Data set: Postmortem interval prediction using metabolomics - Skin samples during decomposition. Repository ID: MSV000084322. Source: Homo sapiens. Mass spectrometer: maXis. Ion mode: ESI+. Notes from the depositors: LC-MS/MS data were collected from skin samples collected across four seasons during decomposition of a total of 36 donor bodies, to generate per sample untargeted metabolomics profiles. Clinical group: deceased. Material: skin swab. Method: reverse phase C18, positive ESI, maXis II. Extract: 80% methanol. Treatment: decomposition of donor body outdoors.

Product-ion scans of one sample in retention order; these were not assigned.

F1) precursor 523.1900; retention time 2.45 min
109.070 [11]
149.063 [10]
209.072 [11]
211.094 [11]
211.161 [8]
283.156 [14]
307.086 [10]
311.170 [9]
335.191 [8]
337.109 [100]
338.116 [39]
338.158 [9]
371.154 [8]
409.139 [7]
432.170 [9]
486.256 [10]
506.174 [10]
521.047 [7]

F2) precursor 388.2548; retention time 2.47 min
107.067 [17]
133.083 [24]
147.102 [12]
177.090 [12]
177.115 [12]
204.047 [22]
250.142 [13]
267.138 [15]
270.164 [13]
283.148 [12]
283.175 [16]
303.082 [13]
316.153 [18]
369.167 [16]
371.158 [43]
371.228 [100]
372.211 [20]
386.210 [18]

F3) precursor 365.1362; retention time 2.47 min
99.084 [11]
154.126 [14]
216.089 [12]
265.986 [11]
280.134 [11]
289.131 [5]
360.382 [7]
363.073 [11]
365.141 [100]

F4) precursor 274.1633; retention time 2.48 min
94.003 [12]
102.051 [53]
114.066 [59]
117.083 [71]
142.047 [69]
160.025 [53]
160.058 [100]
161.060 [52]
186.123 [39]
226.176 [60]

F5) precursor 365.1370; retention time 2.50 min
215.076 [68]
234.161 [100]
251.115 [99]
278.149 [62]
286.115 [46]
288.057 [51]
288.087 [26]
305.159 [84]
320.120 [64]
320.198 [57]
327.179 [46]
329.157 [73]
346.188 [43]
363.268 [66]

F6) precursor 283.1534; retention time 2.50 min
109.043 [21]
167.126 [20]
169.089 [16]
172.054 [22]
199.067 [22]
199.171 [32]
201.112 [20]
210.118 [14]
245.226 [24]
247.128 [22]
248.246 [25]
265.147 [79]
265.257 [17]
267.137 [14]
267.234 [17]
281.122 [19]
281.147 [19]
283.150 [100]

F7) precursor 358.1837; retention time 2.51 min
105.037 [5]
126.032 [7]
128.074 [5]
142.084 [10]
145.089 [6]
163.075 [19]
172.061 [74]
173.061 [16]
196.120 [5]
249.159 [6]
281.112 [6]
285.041 [5]
297.192 [7]
312.162 [12]
313.184 [6]
323.196 [5]
353.189 [6]
358.181 [100]

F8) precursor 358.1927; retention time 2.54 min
99.041 [20]
104.990 [16]
105.035 [26]
156.062 [17]
163.076 [100]
172.060 [50]
174.070 [6]
178.978 [17]
210.130 [16]
267.151 [19]
275.140 [18]
283.105 [27]
291.110 [18]
294.152 [18]
303.015 [9]
314.205 [27]
356.123 [13]
356.267 [16]

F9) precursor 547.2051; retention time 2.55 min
168.136 [7]
181.059 [9]
232.138 [7]
233.073 [40]
237.090 [7]
261.198 [11]
267.017 [12]
286.121 [7]
287.064 [10]
314.977 [10]
337.048 [11]
337.111 [100]
338.083 [13]
338.114 [53]
348.138 [8]
359.098 [7]
413.094 [7]
431.061 [10]

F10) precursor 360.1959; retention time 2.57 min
98.097 [20]
152.065 [13]
157.042 [13]
163.014 [13]
163.077 [100]
164.087 [35]
168.102 [20]
174.079 [77]
176.096 [16]
195.104 [14]
201.083 [13]
228.096 [15]
257.115 [13]
268.185 [13]
314.197 [20]
342.153 [13]
358.162 [13]
358.209 [24]

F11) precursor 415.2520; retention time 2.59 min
89.050 [18]
133.089 [59]
177.122 [46]
178.122 [19]
212.127 [19]
225.140 [16]
238.998 [14]
241.047 [19]
245.143 [15]
280.084 [19]
283.161 [19]
297.363 [19]
303.155 [21]
310.193 [14]
327.208 [20]
371.237 [22]
372.241 [17]
415.248 [100]

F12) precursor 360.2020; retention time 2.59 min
118.086 [14]
163.077 [100]
164.066 [22]
164.087 [14]
172.059 [38]
174.046 [13]
174.079 [50]
181.085 [11]
196.112 [15]
247.081 [16]
252.164 [14]
268.307 [13]
300.094 [18]
314.183 [11]
319.044 [11]
322.196 [20]
358.093 [15]
360.205 [91]

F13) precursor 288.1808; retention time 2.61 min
92.049 [14]
128.077 [33]
144.098 [3]
166.092 [14]
174.025 [14]
174.040 [12]
174.080 [100]
175.080 [15]
191.180 [14]
193.080 [16]
213.105 [11]
231.049 [10]
242.169 [22]
242.269 [7]
251.107 [14]
258.161 [11]
269.187 [10]

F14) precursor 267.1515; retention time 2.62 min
95.089 [40]
141.129 [52]
167.085 [56]
231.104 [65]
231.149 [88]
232.104 [22]
248.161 [30]
249.104 [100]
249.149 [77]

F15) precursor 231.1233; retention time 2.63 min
105.032 [9]
111.062 [9]
121.105 [4]
139.086 [5]
152.045 [9]
157.062 [10]
157.927 [4]
159.082 [11]
175.098 [27]
184.142 [9]
185.103 [8]
213.096 [22]
213.116 [18]
214.098 [5]
215.119 [9]
231.120 [100]

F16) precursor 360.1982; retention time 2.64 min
105.016 [8]
105.033 [10]
107.132 [5]
127.113 [6]
139.112 [9]
155.111 [5]
157.097 [14]
163.077 [100]
173.092 [9]
193.071 [5]
217.108 [10]
281.093 [6]
283.116 [7]
325.133 [7]
326.111 [7]
343.135 [8]
344.241 [6]
358.108 [7]

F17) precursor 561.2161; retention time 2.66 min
163.048 [4]
195.036 [7]
213.041 [14]
231.054 [22]
232.052 [5]
249.054 [10]
285.136 [3]
337.108 [5]
338.106 [4]
340.115 [3]
365.124 [4]
387.134 [100]
388.135 [17]
389.100 [3]
389.143 [3]
390.146 [4]
472.040 [3]
527.192 [5]

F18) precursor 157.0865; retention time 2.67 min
83.081 [33]
111.083 [100]
140.065 [36]

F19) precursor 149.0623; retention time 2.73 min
105.035 [21]
149.062 [100]

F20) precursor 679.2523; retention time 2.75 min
131.091 [6]
225.122 [5]
248.771 [6]
252.034 [4]
277.076 [5]
291.130 [4]
337.109 [36]
338.107 [12]
351.145 [5]
365.139 [100]
365.941 [4]
366.141 [31]
367.125 [7]
367.182 [4]
380.165 [4]
389.206 [4]
433.243 [4]
465.280 [4]

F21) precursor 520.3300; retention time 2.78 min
89.062 [16]
133.076 [19]
177.113 [19]
178.114 [10]
204.164 [10]
209.134 [9]
219.107 [10]
235.031 [11]
281.082 [10]
283.150 [18]
503.137 [11]
503.209 [12]
503.305 [95]
504.280 [28]
504.300 [28]
505.243 [11]
505.311 [15]
520.325 [100]

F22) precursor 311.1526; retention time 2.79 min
83.054 [91]
97.064 [79]
175.109 [66]
209.097 [65]
211.077 [70]
211.148 [65]
231.118 [60]
234.064 [82]
251.143 [65]
259.112 [56]
265.190 [59]
267.156 [96]
275.163 [64]
276.149 [60]
281.068 [76]
283.024 [60]
293.101 [67]
293.145 [100]

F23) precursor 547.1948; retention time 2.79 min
173.125 [10]
187.022 [11]
204.083 [14]
209.087 [11]
215.100 [14]
217.073 [11]
233.077 [13]
234.086 [13]
245.142 [12]
281.133 [14]
286.073 [15]
337.077 [68]
337.106 [100]
338.099 [23]
401.144 [12]
445.120 [12]
451.106 [12]
545.200 [16]

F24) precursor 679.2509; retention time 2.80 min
162.053 [7]
166.997 [5]
177.086 [5]
198.149 [5]
246.129 [5]
318.145 [5]
335.130 [8]
337.103 [66]
338.100 [8]
351.174 [6]
365.132 [100]
365.222 [6]
366.145 [46]
367.170 [8]
463.103 [6]
539.160 [7]
676.235 [6]
677.350 [6]

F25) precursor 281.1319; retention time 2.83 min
93.070 [72]
123.037 [58]
147.086 [97]
149.100 [88]
161.060 [100]
181.081 [61]
183.007 [84]
205.111 [63]
207.075 [62]
209.107 [99]
221.080 [57]
223.139 [62]
246.117 [66]
247.093 [66]
247.250 [86]
259.122 [59]
269.135 [83]
279.121 [78]

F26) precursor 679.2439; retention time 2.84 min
121.056 [7]
137.057 [5]
187.159 [5]
279.091 [7]
319.169 [5]
337.059 [14]
337.104 [47]
338.123 [9]
338.165 [5]
339.172 [8]
364.991 [5]
365.134 [100]
366.108 [12]
366.143 [35]
367.144 [6]
399.131 [6]
483.663 [6]
662.167 [5]

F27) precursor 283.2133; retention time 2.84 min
85.027 [5]
97.031 [7]
99.045 [9]
109.059 [5]
112.088 [22]
122.034 [6]
123.045 [17]
156.188 [6]
159.078 [6]
166.108 [6]
172.065 [6]
177.157 [5]
261.084 [5]
265.147 [17]
266.073 [6]
266.156 [7]
268.105 [6]
283.214 [100]

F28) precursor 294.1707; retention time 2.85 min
120.062 [20]
131.979 [39]
147.047 [24]
165.059 [21]
167.111 [28]
193.104 [26]
209.102 [32]
217.166 [27]
224.983 [18]
228.130 [27]
230.139 [21]
248.158 [100]
249.148 [28]
249.167 [29]
257.169 [24]
259.148 [80]
276.154 [23]
277.175 [40]

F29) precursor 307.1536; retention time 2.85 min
85.060 [76]
125.094 [100]
127.040 [66]
163.091 [50]
169.077 [60]
181.129 [79]
189.073 [56]
217.189 [54]
248.160 [93]
250.109 [62]
252.175 [35]
270.133 [62]
288.176 [62]

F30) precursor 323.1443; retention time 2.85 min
112.979 [17]
181.035 [26]
181.098 [26]
199.078 [19]
199.129 [15]
201.097 [21]
220.137 [16]
227.204 [19]
288.161 [5]
304.166 [13]
305.137 [12]
305.226 [17]
307.223 [18]
308.154 [6]
319.107 [12]
323.144 [100]

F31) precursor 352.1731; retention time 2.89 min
96.044 [23]
127.107 [25]
146.066 [34]
165.061 [22]
192.068 [55]
193.069 [18]
207.051 [26]
208.097 [18]
211.087 [22]
238.044 [20]
238.075 [100]
254.134 [18]
290.120 [22]
305.101 [21]
306.163 [25]
307.179 [19]
333.171 [26]
334.176 [19]

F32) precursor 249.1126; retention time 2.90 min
133.055 [32]
153.062 [50]
157.067 [43]
159.076 [32]
171.072 [41]
173.125 [45]
185.058 [65]
187.074 [58]
192.076 [44]
204.084 [62]
213.093 [33]
221.103 [53]
222.115 [37]
223.066 [27]
226.038 [58]
231.105 [100]
233.075 [51]

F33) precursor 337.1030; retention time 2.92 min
95.092 [4]
100.996 [2]
137.043 [1]
141.175 [1]
166.075 [2]
181.121 [3]
195.042 [2]
197.047 [4]
252.118 [2]
254.146 [2]
289.196 [2]
291.081 [2]
294.004 [3]
303.124 [1]
320.157 [1]
320.191 [1]
335.226 [2]
337.104 [100]

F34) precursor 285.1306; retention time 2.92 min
81.075 [15]
99.038 [14]
109.036 [10]
125.089 [11]
141.149 [12]
154.081 [10]
165.085 [16]
172.047 [11]
207.128 [14]
231.116 [17]
235.179 [11]
253.142 [12]
265.268 [12]
266.138 [25]
267.159 [10]
268.083 [12]
268.178 [24]
285.133 [100]

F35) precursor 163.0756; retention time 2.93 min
101.130 [85]
105.039 [100]
106.006 [24]

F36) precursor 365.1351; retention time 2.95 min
99.044 [69]
167.057 [91]
169.086 [87]
219.139 [100]
224.126 [67]
227.027 [81]
231.131 [66]
235.085 [76]
249.131 [66]
256.095 [76]
264.119 [84]
273.086 [72]
280.132 [79]
294.200 [73]
304.236 [63]
338.171 [78]
349.210 [64]
363.213 [78]

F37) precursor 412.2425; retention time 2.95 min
226.104 [20]
230.120 [21]
250.118 [24]
255.159 [24]
256.167 [24]
279.136 [22]
281.143 [26]
282.154 [20]
301.128 [25]
309.133 [26]
327.151 [77]
328.132 [23]
328.158 [22]
329.171 [32]
349.939 [29]
392.269 [22]
397.125 [20]
412.245 [100]

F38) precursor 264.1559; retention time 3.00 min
97.101 [11]
125.097 [15]
134.846 [3]
135.066 [3]
143.103 [3]
143.126 [3]
171.082 [4]
171.103 [20]
189.112 [73]
190.120 [6]
218.156 [3]
227.052 [3]
227.079 [5]
227.128 [100]
228.132 [17]
245.138 [97]
246.141 [14]
247.146 [4]

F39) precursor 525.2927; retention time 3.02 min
168.087 [10]
173.119 [11]
183.085 [11]
227.121 [46]
228.121 [17]
245.138 [100]
246.149 [11]
263.162 [15]
267.153 [28]
269.090 [11]
285.125 [21]
287.102 [14]
289.096 [10]
327.105 [11]
366.219 [15]
453.180 [13]
510.294 [15]
523.239 [15]

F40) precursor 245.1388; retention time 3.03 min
91.059 [11]
105.071 [10]
125.095 [23]
144.108 [9]
147.106 [8]
167.105 [10]
186.197 [14]
189.098 [10]
198.183 [68]
199.184 [26]
201.110 [9]
203.104 [8]
209.102 [10]
215.026 [11]
227.120 [11]
228.130 [9]
229.138 [12]
245.142 [100]

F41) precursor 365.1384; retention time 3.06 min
135.020 [4]
145.109 [4]
149.055 [6]
161.075 [4]
170.117 [4]
178.058 [4]
229.151 [4]
237.151 [4]
264.136 [5]
283.171 [4]
289.156 [4]
292.070 [4]
300.133 [5]
309.059 [4]
348.176 [4]
349.262 [4]
363.170 [5]
365.141 [100]

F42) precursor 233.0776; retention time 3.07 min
105.070 [5]
133.094 [5]
151.116 [7]
162.091 [7]
169.125 [12]
179.107 [6]
180.116 [6]
181.097 [6]
190.066 [6]
193.085 [5]
197.099 [7]
197.120 [8]
205.081 [8]
214.152 [1]
215.099 [6]
215.126 [17]
216.115 [5]
233.078 [100]

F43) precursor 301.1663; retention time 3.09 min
111.046 [50]
128.071 [49]
132.020 [91]
142.089 [49]
155.079 [78]
156.076 [60]
188.095 [65]
209.121 [85]
254.117 [49]
256.175 [71]
256.207 [82]
265.166 [52]
267.148 [100]
268.132 [49]
268.171 [53]
283.148 [50]
284.137 [64]
284.171 [79]

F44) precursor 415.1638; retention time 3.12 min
193.082 [23]
197.030 [12]
201.091 [15]
209.046 [25]
211.095 [13]
227.036 [15]
227.062 [38]
227.126 [28]
228.113 [12]
229.106 [25]
245.069 [63]
250.070 [16]
263.081 [97]
264.083 [28]
281.095 [13]
379.208 [16]
395.087 [12]
415.170 [100]

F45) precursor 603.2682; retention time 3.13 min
185.072 [5]
197.078 [5]
207.143 [4]
227.033 [5]
227.058 [25]
245.033 [5]
245.066 [8]
263.084 [13]
265.107 [8]
291.124 [5]
301.166 [5]
337.107 [7]
395.205 [4]
415.033 [4]
415.163 [100]
416.168 [14]
417.158 [6]
433.172 [7]

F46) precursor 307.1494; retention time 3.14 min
99.042 [8]
123.087 [5]
127.034 [10]
149.101 [5]
154.118 [6]
163.069 [8]
171.109 [6]
189.107 [6]
192.112 [11]
241.146 [5]
252.154 [7]
288.133 [7]
289.132 [14]
289.191 [7]
294.180 [8]
305.099 [6]
305.180 [8]
307.153 [100]

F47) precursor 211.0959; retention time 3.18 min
91.054 [25]
95.089 [13]
105.026 [35]
110.096 [13]
122.061 [13]
124.046 [17]
124.084 [16]
132.052 [22]
132.082 [19]
149.061 [100]
150.061 [23]
163.154 [14]
166.117 [19]
174.092 [17]
174.108 [14]
179.015 [17]
191.082 [15]
193.124 [12]

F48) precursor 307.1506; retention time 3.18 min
160.993 [6]
169.082 [6]
179.112 [6]
205.130 [6]
228.122 [6]
229.134 [7]
233.104 [7]
249.192 [5]
260.132 [6]
262.033 [5]
268.205 [6]
272.202 [6]
275.150 [5]
278.006 [8]
288.069 [5]
289.184 [5]
290.179 [5]
307.150 [100]

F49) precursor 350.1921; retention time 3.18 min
133.085 [19]
139.111 [29]
157.125 [41]
184.128 [17]
211.136 [19]
227.061 [18]
239.221 [18]
261.140 [21]
268.174 [20]
279.152 [21]
286.178 [54]
287.175 [28]
304.194 [100]
305.016 [21]
305.195 [40]
309.082 [19]
330.218 [22]
333.209 [27]

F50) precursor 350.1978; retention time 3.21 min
189.105 [63]
194.080 [70]
234.096 [82]
250.117 [75]
257.036 [82]
273.134 [67]
275.116 [77]
275.168 [71]
286.120 [88]
297.119 [81]
302.099 [80]
304.176 [96]
304.197 [69]
306.178 [62]
313.157 [68]
333.210 [100]
334.224 [65]
348.222 [74]

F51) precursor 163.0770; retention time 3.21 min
97.027 [11]
105.032 [24]
106.023 [10]
163.075 [100]

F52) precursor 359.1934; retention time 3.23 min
105.036 [23]
115.044 [20]
121.103 [13]
163.074 [61]
181.084 [15]
193.133 [36]
212.105 [15]
228.168 [13]
245.169 [16]
269.113 [12]
270.209 [12]
316.168 [13]
323.136 [15]
324.125 [12]
341.172 [14]
342.167 [27]
357.218 [13]
359.193 [100]

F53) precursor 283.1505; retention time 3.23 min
93.075 [60]
95.049 [91]
107.062 [46]
111.061 [52]
127.040 [53]
136.122 [56]
137.055 [58]
153.068 [57]
155.064 [53]
167.102 [54]
183.105 [53]
247.203 [48]
248.130 [49]
265.145 [100]
265.249 [58]
267.160 [78]
281.129 [79]
281.180 [60]

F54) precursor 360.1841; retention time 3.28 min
105.038 [51]
118.088 [24]
121.098 [24]
127.074 [25]
149.136 [24]
151.114 [25]
163.076 [100]
164.084 [41]
170.085 [32]
175.088 [33]
181.047 [29]
183.098 [25]
189.108 [33]
207.058 [25]
216.160 [56]
238.125 [29]
306.240 [26]
325.168 [38]

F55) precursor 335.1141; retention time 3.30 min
105.013 [12]
105.034 [45]
149.064 [7]
160.993 [30]
163.031 [7]
176.040 [9]
176.071 [34]
178.991 [10]
197.007 [20]
207.053 [9]
215.023 [30]
222.079 [30]
225.037 [9]
230.071 [100]
267.052 [36]
268.053 [10]
285.059 [13]
290.165 [8]

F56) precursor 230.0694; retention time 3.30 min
104.991 [28]
105.019 [38]
105.038 [100]
125.062 [35]
135.119 [32]
149.048 [24]
150.050 [45]
150.067 [80]
160.990 [26]
179.001 [45]
181.045 [26]
183.015 [37]
195.141 [39]
197.012 [39]
207.057 [25]
212.090 [60]
215.021 [55]
230.072 [37]

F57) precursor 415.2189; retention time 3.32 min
81.037 [6]
95.052 [7]
113.061 [7]
125.058 [5]
130.054 [7]
132.101 [5]
172.129 [6]
183.143 [7]
205.134 [14]
209.126 [7]
233.077 [100]
234.080 [21]
241.125 [7]
264.167 [7]
279.194 [6]
317.188 [5]
353.154 [6]
381.240 [8]

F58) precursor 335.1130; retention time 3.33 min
91.055 [30]
130.066 [53]
148.060 [33]
149.057 [33]
150.079 [63]
162.057 [32]
171.119 [43]
176.065 [100]
181.047 [33]
195.029 [39]
215.020 [61]
222.077 [66]
271.157 [34]
290.175 [38]
301.108 [45]
318.186 [43]
319.142 [34]
333.113 [51]

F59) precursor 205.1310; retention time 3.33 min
105.032 [100]
147.125 [88]
191.064 [49]
196.109 [81]

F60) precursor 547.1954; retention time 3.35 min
142.084 [3]
172.134 [4]
233.069 [14]
233.105 [4]
257.111 [4]
267.160 [6]
268.158 [4]
302.195 [5]
334.182 [4]
335.164 [3]
337.103 [100]
338.069 [7]
338.104 [17]
339.140 [6]
366.148 [3]
371.199 [3]
544.088 [3]
545.289 [4]

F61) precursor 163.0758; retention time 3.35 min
105.036 [75]
163.078 [100]

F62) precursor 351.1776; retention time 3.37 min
97.105 [61]
140.107 [58]
167.068 [76]
167.153 [52]
173.090 [60]
191.149 [54]
195.106 [51]
201.100 [59]
229.111 [52]
229.159 [88]
238.014 [51]
278.208 [53]
317.207 [63]
317.235 [100]
333.196 [63]
334.195 [79]
335.228 [67]
349.112 [56]

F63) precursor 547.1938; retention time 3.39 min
163.076 [3]
181.056 [3]
214.168 [3]
233.074 [14]
271.161 [3]
299.121 [3]
323.116 [3]
335.185 [7]
336.981 [3]
337.028 [9]
337.107 [100]
337.185 [4]
338.111 [23]
339.118 [5]
349.199 [4]
417.178 [3]
545.265 [3]
545.285 [3]

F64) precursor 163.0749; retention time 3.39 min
105.035 [100]
131.037 [5]
135.046 [24]

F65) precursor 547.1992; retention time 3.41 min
110.076 [3]
125.089 [3]
134.101 [3]
220.143 [3]
229.167 [4]
233.076 [19]
306.145 [3]
314.123 [3]
323.137 [3]
335.187 [13]
336.104 [3]
337.004 [6]
337.106 [100]
337.197 [3]
338.108 [38]
339.103 [6]
365.142 [4]
545.205 [3]

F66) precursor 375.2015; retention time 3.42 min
117.069 [45]
149.038 [42]
172.061 [75]
188.065 [86]
210.081 [44]
213.108 [50]
222.148 [70]
245.107 [49]
267.187 [57]
277.119 [55]
299.114 [44]
323.186 [52]
331.114 [56]
356.253 [100]
357.181 [46]
373.082 [43]
373.198 [77]
373.317 [83]

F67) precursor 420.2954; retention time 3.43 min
96.053 [7]
127.078 [12]
160.076 [7]
174.092 [8]
195.097 [9]
233.080 [12]
236.102 [8]
277.108 [7]
286.111 [8]
306.178 [11]
351.193 [8]
365.119 [10]
385.069 [8]
401.229 [8]
402.248 [10]
418.164 [10]
418.286 [8]
420.294 [100]

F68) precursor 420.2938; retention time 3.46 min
99.088 [7]
116.131 [7]
143.129 [7]
158.121 [11]
160.135 [7]
161.061 [7]
180.986 [7]
229.135 [8]
229.150 [7]
262.149 [7]
292.169 [7]
305.167 [7]
385.169 [8]
385.211 [7]
417.265 [7]
418.271 [19]
418.782 [7]
420.293 [100]

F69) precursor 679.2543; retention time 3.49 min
87.056 [7]
181.049 [8]
229.094 [6]
245.154 [9]
258.116 [6]
281.151 [6]
305.067 [6]
335.176 [6]
337.098 [62]
338.106 [20]
339.119 [7]
365.050 [7]
365.136 [100]
365.192 [10]
366.129 [26]
367.135 [15]
367.201 [11]
398.261 [6]

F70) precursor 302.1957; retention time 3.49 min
108.053 [24]
123.086 [28]
132.088 [23]
135.121 [20]
139.073 [21]
163.113 [41]
174.107 [32]
188.090 [100]
191.087 [19]
227.112 [41]
252.081 [21]
256.160 [28]
256.190 [26]
264.076 [21]
283.155 [44]
284.130 [28]
284.197 [25]
285.088 [20]

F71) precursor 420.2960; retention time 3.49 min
94.072 [18]
116.069 [21]
119.090 [17]
153.092 [30]
180.989 [19]
184.149 [24]
198.159 [18]
233.079 [57]
279.152 [19]
333.179 [19]
366.270 [22]
382.227 [24]
385.157 [17]
387.155 [21]
402.219 [19]
418.194 [25]
418.266 [100]
420.301 [25]

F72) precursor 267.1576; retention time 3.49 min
96.935 [53]
111.053 [89]
129.053 [63]
155.047 [58]
163.080 [53]
167.107 [56]
170.113 [57]
179.122 [69]
191.109 [56]
208.193 [69]
221.097 [76]
227.119 [100]
233.135 [74]
249.102 [62]
249.136 [78]
251.026 [89]
251.121 [58]
251.984 [64]

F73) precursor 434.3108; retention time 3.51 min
122.096 [5]
167.079 [5]
174.148 [22]
203.103 [5]
229.137 [14]
233.074 [7]
250.136 [4]
285.160 [7]
307.146 [5]
320.208 [6]
414.291 [6]
416.267 [5]
416.305 [5]
417.309 [5]
419.257 [6]
432.204 [5]
432.287 [4]
434.314 [100]

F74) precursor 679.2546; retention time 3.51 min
91.062 [5]
160.076 [6]
185.087 [6]
193.107 [5]
232.144 [5]
281.175 [5]
301.045 [6]
310.173 [6]
323.204 [5]
337.099 [47]
338.101 [9]
347.248 [6]
363.220 [8]
365.139 [100]
365.202 [11]
366.136 [25]
367.215 [10]
451.141 [11]
